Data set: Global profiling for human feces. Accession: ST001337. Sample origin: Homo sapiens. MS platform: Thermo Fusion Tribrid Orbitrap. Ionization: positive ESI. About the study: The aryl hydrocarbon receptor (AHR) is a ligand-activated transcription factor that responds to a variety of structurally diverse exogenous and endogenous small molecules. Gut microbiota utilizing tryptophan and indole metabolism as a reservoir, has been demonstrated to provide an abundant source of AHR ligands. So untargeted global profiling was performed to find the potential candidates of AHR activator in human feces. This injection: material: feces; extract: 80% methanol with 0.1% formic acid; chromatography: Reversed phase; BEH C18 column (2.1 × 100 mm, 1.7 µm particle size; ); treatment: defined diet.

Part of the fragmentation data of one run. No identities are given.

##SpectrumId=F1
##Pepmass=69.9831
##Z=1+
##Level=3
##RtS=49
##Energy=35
# m/z	int
53.4080	54
69.9834	100

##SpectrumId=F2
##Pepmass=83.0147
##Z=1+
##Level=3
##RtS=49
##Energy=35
# m/z	int
50.0143	86
56.5244	88
56.7394	84
56.9222	88
57.0988	92
62.2317	90
62.2494	93
63.5298	85
65.8574	100
71.7121	88

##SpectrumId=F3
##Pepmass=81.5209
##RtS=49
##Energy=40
# m/z	int
56.9651	100
67.5102	9
76.5155	53

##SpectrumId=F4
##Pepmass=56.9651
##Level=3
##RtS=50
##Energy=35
# m/z	int
51.1861	3
56.9651	100

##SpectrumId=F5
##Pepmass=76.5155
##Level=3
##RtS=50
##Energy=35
# m/z	int
54.0942	93
71.6036	100

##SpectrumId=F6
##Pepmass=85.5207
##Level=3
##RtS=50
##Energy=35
# m/z	int
57.8421	100
59.6879	94
66.7701	89
68.2300	93

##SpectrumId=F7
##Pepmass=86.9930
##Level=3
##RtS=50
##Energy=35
# m/z	int
53.7589	88
54.4983	89
55.5064	100
62.0001	97
63.9588	91
64.7110	87
68.6466	90
77.4439	99
78.1526	88
81.5695	94

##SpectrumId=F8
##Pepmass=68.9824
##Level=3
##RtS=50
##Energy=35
# m/z	int
51.1304	67
51.1462	64
55.0371	100
57.9261	71
62.3290	73
63.8715	75
65.6091	82
67.0376	80
67.2841	77

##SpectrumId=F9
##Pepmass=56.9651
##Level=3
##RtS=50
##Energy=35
# m/z	int
50.4433	85
51.5912	81
53.2249	92
53.9603	87
54.1341	100
55.3081	97

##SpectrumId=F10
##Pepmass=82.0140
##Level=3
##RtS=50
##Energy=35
# m/z	int
51.4525	79
54.0372	68
54.0539	72
56.5459	73
56.5518	69
56.8854	81
58.5065	77
61.5422	100
64.9023	69
76.0078	75

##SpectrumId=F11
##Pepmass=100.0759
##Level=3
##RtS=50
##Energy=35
# m/z	int
62.3934	82
63.6901	81
64.7680	100
68.2706	85
68.9429	85
69.0440	84
72.6561	79
78.0851	87
85.0324	95
89.9611	94

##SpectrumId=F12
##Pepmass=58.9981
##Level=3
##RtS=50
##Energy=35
# m/z	int
50.0425	91
53.1240	100
54.1020	79
57.3127	95

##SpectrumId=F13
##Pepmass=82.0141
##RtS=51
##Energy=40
# m/z	int
56.9650	100
58.9981	18
77.0086	5
82.0139	3

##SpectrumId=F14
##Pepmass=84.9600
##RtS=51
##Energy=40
# m/z	int
56.9650	100
84.9599	28

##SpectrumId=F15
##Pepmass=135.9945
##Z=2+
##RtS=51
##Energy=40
# m/z	int
59.5933	44
95.0606	41
155.5335	39
156.9740	48
178.2866	100
183.6971	38
195.2439	44
202.0778	59

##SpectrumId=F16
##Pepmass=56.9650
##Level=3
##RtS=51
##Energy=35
# m/z	int
50.5538	8
51.6438	8
52.0589	8
53.1689	8
53.8391	8
53.8877	7
54.7706	7
56.9649	100

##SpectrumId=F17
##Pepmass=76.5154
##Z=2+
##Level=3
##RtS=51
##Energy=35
# m/z	int
57.2157	74
65.6536	100
121.1567	90
148.1729	91

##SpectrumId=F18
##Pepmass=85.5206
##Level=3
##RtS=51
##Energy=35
# m/z	int
54.9396	86
68.4034	100

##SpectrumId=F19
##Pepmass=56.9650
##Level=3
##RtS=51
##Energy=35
# m/z	int
50.2584	10
52.4998	10
52.7347	9
53.8464	9
54.5431	10
55.0599	8
56.9650	100

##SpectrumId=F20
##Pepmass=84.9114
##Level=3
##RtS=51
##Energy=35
# m/z	int
50.8659	60
62.2215	69
82.1936	64
84.9110	100

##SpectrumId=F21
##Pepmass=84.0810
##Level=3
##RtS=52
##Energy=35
# m/z	int
55.1483	19
56.0498	62
84.0806	100

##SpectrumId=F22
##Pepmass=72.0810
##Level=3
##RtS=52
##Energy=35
# m/z	int
55.0545	1
72.0810	100

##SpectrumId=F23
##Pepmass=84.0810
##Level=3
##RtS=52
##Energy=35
# m/z	int
55.0544	35
56.0499	6
56.9648	5
80.4954	5
84.0810	100

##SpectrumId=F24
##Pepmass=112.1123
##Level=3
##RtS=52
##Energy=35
# m/z	int
84.0811	95
112.1123	100

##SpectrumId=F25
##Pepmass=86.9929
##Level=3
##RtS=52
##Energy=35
# m/z	int
54.9145	2
68.9824	100
86.9932	19

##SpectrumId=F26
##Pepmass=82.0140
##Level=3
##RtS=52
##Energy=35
# m/z	int
53.6497	100
76.2888	87
82.0144	83

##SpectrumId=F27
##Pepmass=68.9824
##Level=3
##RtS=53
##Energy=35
# m/z	int
68.9823	100

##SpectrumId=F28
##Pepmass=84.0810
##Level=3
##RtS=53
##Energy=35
# m/z	int
53.0289	4
55.0544	26
56.0498	12
59.9585	5
84.0809	100

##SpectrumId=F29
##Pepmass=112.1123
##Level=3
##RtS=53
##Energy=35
# m/z	int
84.0811	100
109.7630	8
112.1121	92

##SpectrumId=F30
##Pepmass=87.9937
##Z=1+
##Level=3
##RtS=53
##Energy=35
# m/z	int
57.3030	17
69.9830	100
87.9942	17

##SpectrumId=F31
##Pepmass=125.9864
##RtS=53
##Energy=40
# m/z	int
56.9650	75
84.9599	100

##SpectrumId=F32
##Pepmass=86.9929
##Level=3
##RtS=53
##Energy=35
# m/z	int
58.9614	4
68.9824	100
79.7005	3
86.9927	18

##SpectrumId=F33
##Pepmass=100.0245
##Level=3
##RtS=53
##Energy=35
# m/z	int
75.0352	19
77.7615	21
82.0142	100
100.0245	54

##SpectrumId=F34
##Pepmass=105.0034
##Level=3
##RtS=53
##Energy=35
# m/z	int
62.3766	4
68.9823	100
86.9933	18

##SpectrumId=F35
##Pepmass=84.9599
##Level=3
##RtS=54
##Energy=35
# m/z	int
56.9650	100
84.9599	20

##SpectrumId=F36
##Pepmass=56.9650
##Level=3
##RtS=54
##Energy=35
# m/z	int
56.9650	100

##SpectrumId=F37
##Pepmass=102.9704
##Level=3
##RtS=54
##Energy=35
# m/z	int
56.9652	90
84.9602	100

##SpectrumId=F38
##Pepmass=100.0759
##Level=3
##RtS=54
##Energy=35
# m/z	int
56.0500	39
82.0782	16
100.0757	100

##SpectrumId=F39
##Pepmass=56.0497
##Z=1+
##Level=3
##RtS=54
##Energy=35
# m/z	int
50.5368	60
51.3279	65
51.4975	64
52.4012	65
54.5270	67
56.0502	100

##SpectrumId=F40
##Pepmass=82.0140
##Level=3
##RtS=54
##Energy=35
# m/z	int
60.4699	100

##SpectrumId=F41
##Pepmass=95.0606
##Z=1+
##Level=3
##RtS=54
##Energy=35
# m/z	int
52.0185	1
54.0341	23
55.0421	1
68.0497	22
78.0342	2
95.0605	100

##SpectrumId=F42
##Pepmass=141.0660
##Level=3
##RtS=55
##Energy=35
# m/z	int
68.0500	3
95.0605	100
96.0683	81
97.0758	9
123.0556	11
141.0658	96

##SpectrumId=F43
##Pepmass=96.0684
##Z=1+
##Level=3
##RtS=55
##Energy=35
# m/z	int
54.0341	89
55.0419	25
68.0497	100
78.0342	3
81.0450	25
96.0684	46

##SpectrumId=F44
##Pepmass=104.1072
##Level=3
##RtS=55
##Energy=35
# m/z	int
58.0654	20
60.0809	100
74.0383	11
104.1069	75

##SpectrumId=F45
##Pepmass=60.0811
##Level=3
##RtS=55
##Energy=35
# m/z	int
53.4987	4
54.7549	5
55.5268	4
57.7511	4
58.2446	4
60.0810	100

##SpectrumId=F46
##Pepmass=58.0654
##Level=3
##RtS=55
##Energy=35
# m/z	int
54.3669	13
58.0653	100

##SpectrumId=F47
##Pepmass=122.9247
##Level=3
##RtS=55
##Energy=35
# m/z	int
50.3235	81
52.9822	87
55.4404	82
57.9767	83
65.9972	84
76.6902	89
88.4278	91
88.5932	85
90.5485	82
116.2082	100

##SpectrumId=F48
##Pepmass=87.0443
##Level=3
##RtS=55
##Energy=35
# m/z	int
86.7265	7
87.0441	100

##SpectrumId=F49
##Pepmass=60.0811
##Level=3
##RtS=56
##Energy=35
# m/z	int
60.0810	100

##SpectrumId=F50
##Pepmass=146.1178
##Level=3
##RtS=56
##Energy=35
# m/z	int
60.4880	38
87.0443	100
113.6793	44

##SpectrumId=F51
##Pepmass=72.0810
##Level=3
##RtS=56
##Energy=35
# m/z	int
53.3350	4
72.0810	100

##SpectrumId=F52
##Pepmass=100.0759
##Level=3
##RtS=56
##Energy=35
# m/z	int
55.2839	21
57.6626	21
63.0960	19
67.9135	19
74.7348	22
76.9963	24
85.6739	23
88.3135	24
92.2389	21
100.0762	100

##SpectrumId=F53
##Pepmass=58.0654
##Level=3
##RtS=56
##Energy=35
# m/z	int
53.3463	72
58.0655	100

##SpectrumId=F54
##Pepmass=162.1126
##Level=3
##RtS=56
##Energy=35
# m/z	int
69.6693	64
108.3983	70
148.1749	100

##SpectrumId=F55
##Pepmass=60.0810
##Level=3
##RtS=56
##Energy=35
# m/z	int
57.2281	27
57.4922	33
60.0811	100

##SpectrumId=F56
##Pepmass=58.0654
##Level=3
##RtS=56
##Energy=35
# m/z	int
58.0653	100

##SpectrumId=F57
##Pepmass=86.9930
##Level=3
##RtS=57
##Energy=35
# m/z	int
56.5188	12
68.9824	100

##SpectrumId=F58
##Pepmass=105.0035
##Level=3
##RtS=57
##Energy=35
# m/z	int
61.0148	62
68.9826	100

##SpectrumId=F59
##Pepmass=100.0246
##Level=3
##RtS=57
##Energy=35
# m/z	int
59.3065	97
77.0485	100

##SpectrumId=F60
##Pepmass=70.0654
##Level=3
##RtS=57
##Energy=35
# m/z	int
53.0389	1
68.0496	3
70.0654	100

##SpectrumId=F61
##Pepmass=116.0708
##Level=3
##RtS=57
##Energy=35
# m/z	int
60.3286	35
70.0656	100

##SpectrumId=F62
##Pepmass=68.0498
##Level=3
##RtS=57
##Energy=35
# m/z	int
67.8490	14
68.0497	100

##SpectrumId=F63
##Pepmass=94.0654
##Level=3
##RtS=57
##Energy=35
# m/z	int
53.0389	4
66.0472	2
67.0545	3
68.3925	1
78.0343	7
79.0418	4
94.0653	100

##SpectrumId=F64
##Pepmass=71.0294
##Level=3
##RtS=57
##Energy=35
# m/z	int
51.0233	100
53.0388	50
65.0389	27

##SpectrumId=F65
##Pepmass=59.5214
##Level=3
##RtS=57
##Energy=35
# m/z	int
50.5162	29
51.0233	100
52.0311	30

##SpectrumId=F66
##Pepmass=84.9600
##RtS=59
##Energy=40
# m/z	int
56.9651	100
84.9600	27

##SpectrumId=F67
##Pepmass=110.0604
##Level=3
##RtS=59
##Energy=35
# m/z	int
67.0421	8
82.0655	12
83.9459	4
110.0602	100

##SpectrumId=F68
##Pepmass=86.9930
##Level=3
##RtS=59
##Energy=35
# m/z	int
60.1383	21
68.9827	100

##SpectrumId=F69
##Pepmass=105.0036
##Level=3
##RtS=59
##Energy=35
# m/z	int
60.5438	79
68.9826	100

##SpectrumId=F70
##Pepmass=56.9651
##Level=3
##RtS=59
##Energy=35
# m/z	int
56.9650	100

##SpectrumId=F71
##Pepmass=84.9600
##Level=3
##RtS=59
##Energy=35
# m/z	int
56.9652	100
57.5165	28
69.7742	21
84.9606	22

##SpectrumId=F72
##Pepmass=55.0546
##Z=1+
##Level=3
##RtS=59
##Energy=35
# m/z	int
50.9355	100
52.3132	93
53.0680	97

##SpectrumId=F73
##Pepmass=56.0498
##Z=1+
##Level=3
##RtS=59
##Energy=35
# m/z	int
56.0499	100

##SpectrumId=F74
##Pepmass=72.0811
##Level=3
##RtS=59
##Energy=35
# m/z	int
56.0498	9
57.0576	15
61.4191	7
70.0655	15
72.0810	100

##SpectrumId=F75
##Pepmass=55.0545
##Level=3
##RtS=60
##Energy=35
# m/z	int
53.0388	86
55.0548	100

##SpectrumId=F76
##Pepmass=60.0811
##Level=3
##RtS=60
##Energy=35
# m/z	int
53.8291	9
54.1606	11
54.6116	9
58.4504	9
60.0812	100

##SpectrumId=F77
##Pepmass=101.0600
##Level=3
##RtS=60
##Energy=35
# m/z	int
55.0545	100
59.0496	22

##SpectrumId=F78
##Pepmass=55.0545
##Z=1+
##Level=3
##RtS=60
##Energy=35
# m/z	int
50.2803	98
51.6642	100
52.0970	81
52.2075	95
53.0096	94

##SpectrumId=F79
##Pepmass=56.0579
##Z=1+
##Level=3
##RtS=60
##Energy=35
# m/z	int
51.1656	100
53.1711	94

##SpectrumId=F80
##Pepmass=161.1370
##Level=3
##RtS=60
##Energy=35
# m/z	int
98.1075	64
102.0636	66
148.1733	100

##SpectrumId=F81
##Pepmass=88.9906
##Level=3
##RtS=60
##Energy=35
# m/z	int
70.9801	100

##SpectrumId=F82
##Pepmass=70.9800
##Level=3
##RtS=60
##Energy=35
# m/z	int
52.8527	69
54.0498	70
55.6382	81
55.8733	91
59.6726	85
59.9694	77
62.1841	100
62.2730	75
63.2103	86
66.8876	71

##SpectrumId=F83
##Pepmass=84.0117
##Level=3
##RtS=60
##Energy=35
# m/z	int
51.1894	100
56.9766	83
58.5986	86
60.2605	82
60.4359	82
63.6891	82
65.3007	85
71.7478	80
72.6359	81
73.8287	83

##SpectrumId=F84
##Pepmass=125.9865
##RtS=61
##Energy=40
# m/z	int
56.9651	77
84.9600	100

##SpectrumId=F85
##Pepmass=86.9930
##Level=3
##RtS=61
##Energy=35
# m/z	int
56.9651	3
58.9612	4
68.9824	100
76.1860	2
86.9929	17

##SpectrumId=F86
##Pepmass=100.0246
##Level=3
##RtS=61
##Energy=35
# m/z	int
52.5162	16
58.9982	16
82.0142	100
100.0246	79

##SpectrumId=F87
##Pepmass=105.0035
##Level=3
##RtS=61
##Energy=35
# m/z	int
50.3009	4
55.2495	4
68.9824	100
86.9928	18
95.8499	3

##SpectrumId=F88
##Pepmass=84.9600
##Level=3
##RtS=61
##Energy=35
# m/z	int
56.9651	100
84.9600	20

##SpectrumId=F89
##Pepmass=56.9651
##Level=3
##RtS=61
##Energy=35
# m/z	int
56.9650	100

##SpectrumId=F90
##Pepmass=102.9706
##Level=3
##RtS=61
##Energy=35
# m/z	int
56.9649	80
84.9599	100
93.1031	15

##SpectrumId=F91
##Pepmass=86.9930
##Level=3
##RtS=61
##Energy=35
# m/z	int
68.9824	100
86.9929	17

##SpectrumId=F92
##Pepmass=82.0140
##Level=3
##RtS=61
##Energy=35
# m/z	int
58.9981	92
82.0136	100

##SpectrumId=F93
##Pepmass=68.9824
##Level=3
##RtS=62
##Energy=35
# m/z	int
50.2120	8
51.1364	8
52.9566	9
53.4419	9
54.5959	9
54.9894	8
59.2892	9
62.4916	8
66.3360	9
68.9824	100

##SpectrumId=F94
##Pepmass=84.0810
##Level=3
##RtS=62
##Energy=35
# m/z	int
55.0545	9
56.0497	61
67.0546	4
69.0577	2
84.0810	100

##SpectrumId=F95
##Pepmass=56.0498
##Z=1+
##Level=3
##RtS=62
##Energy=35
# m/z	int
56.0498	100

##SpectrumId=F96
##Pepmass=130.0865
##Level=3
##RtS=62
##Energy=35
# m/z	int
84.0810	100
92.4990	16

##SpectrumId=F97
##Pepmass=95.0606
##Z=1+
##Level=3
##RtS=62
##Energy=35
# m/z	int
52.0185	1
54.0341	22
55.0421	1
68.0497	21
69.0451	1
78.0342	3
95.0606	100

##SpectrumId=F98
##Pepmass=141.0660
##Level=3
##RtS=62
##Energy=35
# m/z	int
56.5247	2
68.0499	4
95.0606	90
96.0685	81
97.0760	8
123.0552	12
141.0659	100

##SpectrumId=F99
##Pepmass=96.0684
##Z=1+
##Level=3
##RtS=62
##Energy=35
# m/z	int
54.0341	87
55.0419	25
68.0497	100
78.0344	3
81.0449	25
96.0684	50

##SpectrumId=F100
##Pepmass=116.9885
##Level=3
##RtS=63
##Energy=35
# m/z	int
98.9786	63
99.8829	43
116.9889	100

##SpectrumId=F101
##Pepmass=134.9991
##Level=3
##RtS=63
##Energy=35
# m/z	int
65.1088	85
108.3396	92
118.3471	100

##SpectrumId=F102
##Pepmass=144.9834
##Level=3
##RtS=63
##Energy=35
# m/z	int
54.8042	65
116.9894	100

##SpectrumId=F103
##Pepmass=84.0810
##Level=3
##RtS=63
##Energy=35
# m/z	int
51.4886	12
55.0543	18
56.0496	77
84.0810	100

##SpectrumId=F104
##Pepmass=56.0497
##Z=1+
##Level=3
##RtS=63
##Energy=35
# m/z	int
51.3204	79
51.8082	75
52.6198	75
53.5121	100
53.7604	74
56.0497	92

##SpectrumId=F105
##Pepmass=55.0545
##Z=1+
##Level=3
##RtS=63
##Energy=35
# m/z	int
50.2570	75
51.0736	99
51.8316	92
52.8890	100

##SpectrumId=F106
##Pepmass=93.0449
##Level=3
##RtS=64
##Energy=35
# m/z	int
66.0340	27
93.0449	100

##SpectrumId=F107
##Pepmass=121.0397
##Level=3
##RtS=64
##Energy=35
# m/z	int
66.0341	19
93.0450	100
121.0397	39

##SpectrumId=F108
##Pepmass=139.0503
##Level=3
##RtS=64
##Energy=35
# m/z	int
53.7991	21
93.0452	58
95.0608	34
110.7011	23
117.4526	22
121.0395	100
122.9999	21
133.1746	20
139.0533	27

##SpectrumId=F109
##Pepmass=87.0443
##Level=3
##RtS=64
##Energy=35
# m/z	int
86.0601	9
87.0443	100

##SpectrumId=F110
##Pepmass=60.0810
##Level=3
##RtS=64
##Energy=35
# m/z	int
60.0810	100

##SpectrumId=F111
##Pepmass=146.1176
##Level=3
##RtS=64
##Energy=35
# m/z	int
50.0684	38
60.0811	33
87.0447	100
94.2226	38

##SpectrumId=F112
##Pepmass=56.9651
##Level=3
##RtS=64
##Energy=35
# m/z	int
54.7479	33
56.9651	100

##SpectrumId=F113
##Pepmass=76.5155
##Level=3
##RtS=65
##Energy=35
# m/z	int
71.5104	94
72.1968	100

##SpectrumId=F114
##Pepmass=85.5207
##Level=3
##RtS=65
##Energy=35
# m/z	int
50.2766	86
53.4853	77
61.4561	84
66.7123	100
67.5075	87
73.3295	94
74.6660	82
77.8144	80
80.7072	92
82.8404	87

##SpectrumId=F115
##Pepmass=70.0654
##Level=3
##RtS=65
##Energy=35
# m/z	int
53.0389	1
68.0499	3
70.0653	100

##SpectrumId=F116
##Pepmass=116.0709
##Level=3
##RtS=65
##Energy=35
# m/z	int
50.1660	17
53.8653	18
59.2804	18
68.2954	17
70.0654	100
71.3487	18
71.5647	19
75.8998	20
100.4093	21
113.0092	18

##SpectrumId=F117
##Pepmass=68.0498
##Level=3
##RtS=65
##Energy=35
# m/z	int
56.7236	9
68.0498	100

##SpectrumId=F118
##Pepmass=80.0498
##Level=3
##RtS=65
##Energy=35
# m/z	int
53.0388	14
78.0344	1
80.0497	100
